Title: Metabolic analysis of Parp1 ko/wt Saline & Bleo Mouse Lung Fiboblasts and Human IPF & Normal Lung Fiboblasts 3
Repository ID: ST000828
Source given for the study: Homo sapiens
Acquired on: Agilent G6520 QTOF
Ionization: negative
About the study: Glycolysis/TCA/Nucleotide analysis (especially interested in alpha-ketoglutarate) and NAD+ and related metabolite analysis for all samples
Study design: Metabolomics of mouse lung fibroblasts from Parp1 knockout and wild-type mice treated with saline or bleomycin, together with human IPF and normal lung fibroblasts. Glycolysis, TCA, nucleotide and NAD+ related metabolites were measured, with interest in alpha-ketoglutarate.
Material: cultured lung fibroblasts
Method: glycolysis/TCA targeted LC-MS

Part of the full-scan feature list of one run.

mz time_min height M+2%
1007.997 26.18 6.5e2 -
136.890 26.18 6.0e2 -
1031.014 26.20 1.2e3 -
306.075 26.20 1.0e3 -
276.931 26.20 9.6e2 -
233.923 26.21 1.2e3 -
256.236 26.21 9.8e2 -
335.901 26.21 6.0e2 -
310.903 26.21 5.7e2 -
176.042 26.25 9.8e2 -
255.822 26.25 7.2e2 -
248.040 26.25 6.6e2 -
331.915 26.25 6.3e2 -
332.913 26.28 1.4e3 -
194.906 26.28 9.5e2 -
287.912 26.28 7.0e2 -
310.898 26.31 7.4e2 -
223.022 26.31 5.9e2 -
285.099 26.33 1.3e3 -
1177.245 26.33 5.8e2 -
856.976 26.33 5.7e2 -
212.929 26.35 5.7e2 -
132.936 26.36 6.0e2 -
909.053 26.38 7.0e2 -
827.991 26.40 1.2e3 -
171.137 26.40 8.5e2 -
882.020 26.40 7.8e2 -
856.981 26.40 6.2e2 -
305.023 26.40 5.8e2 -
984.003 26.41 9.7e2 -
191.015 26.45 8.0e2 -
177.038 26.46 7.3e2 -
248.970 26.46 6.4e2 -
156.944 26.48 1.5e3 -
314.904 26.51 6.6e2 -
288.911 26.53 1.2e3 -
331.918 26.53 6.6e2 -
299.005 26.55 6.1e2 -
255.822 26.60 7.0e2 -
121.033 26.60 5.8e2 -
209.934 26.61 9.4e2 -
310.902 26.65 6.0e2 -
288.908 26.66 1.0e3 -
989.451 26.66 6.2e2 -
173.077 26.68 6.1e2 -
755.980 26.70 7.5e2 -
248.041 26.70 6.7e2 -
177.038 26.70 6.2e2 -
292.889 26.73 1.3e3 -
999.032 26.73 6.8e2 -
246.888 26.73 6.4e2 -
982.312 26.75 6.2e2 -
933.779 26.75 5.9e2 -
197.807 26.76 8.5e2 -
241.217 26.76 7.6e2 -
1007.982 26.78 6.8e2 -
194.937 26.78 5.6e2 -
155.946 26.80 1.6e3 -
1055.555 26.80 6.4e2 -
112.984 26.80 6.0e2 -
195.810 26.81 8.9e2 -
234.923 26.81 8.8e2 -
343.072 26.85 1.3e3 -
310.900 26.85 8.7e2 -
233.922 26.86 8.0e2 -
219.844 26.88 6.5e2 -
174.056 26.88 6.3e2 -
1042.040 26.91 1.6e3 -
785.980 26.91 1.3e3 -
1080.007 26.91 1.0e3 -
116.970 26.91 8.5e2 -
856.978 26.91 7.6e2 -
488.278 26.91 6.5e2 -
143.106 26.91 6.4e2 -
305.026 26.91 5.9e2 -
1176.232 26.93 1.4e3 -
958.245 26.93 7.3e2 -
1046.002 26.93 6.1e2 -
1063.015 26.98 9.5e2 -
1031.014 27.00 1.6e3 -
433.294 27.00 8.5e2 -
1010.021 27.00 8.1e2 -
186.972 27.00 7.2e2 -
1120.014 27.01 1.4e3 -
470.255 27.01 9.1e2 -
503.273 27.01 7.7e2 -
525.662 27.01 6.4e2 -
1034.986 27.03 1.1e3 -
121.031 27.03 7.1e2 -
171.136 27.06 8.8e2 -
978.975 27.06 6.6e2 -
489.280 27.08 8.8e2 -
199.169 27.08 7.9e2 -
129.091 27.08 5.6e2 -
1105.792 27.10 8.5e2 -
233.925 27.10 7.2e2 -
285.046 27.10 7.0e2 -
171.102 27.11 9.3e2 -
192.068 27.11 8.2e2 -
209.068 27.11 7.2e2 -
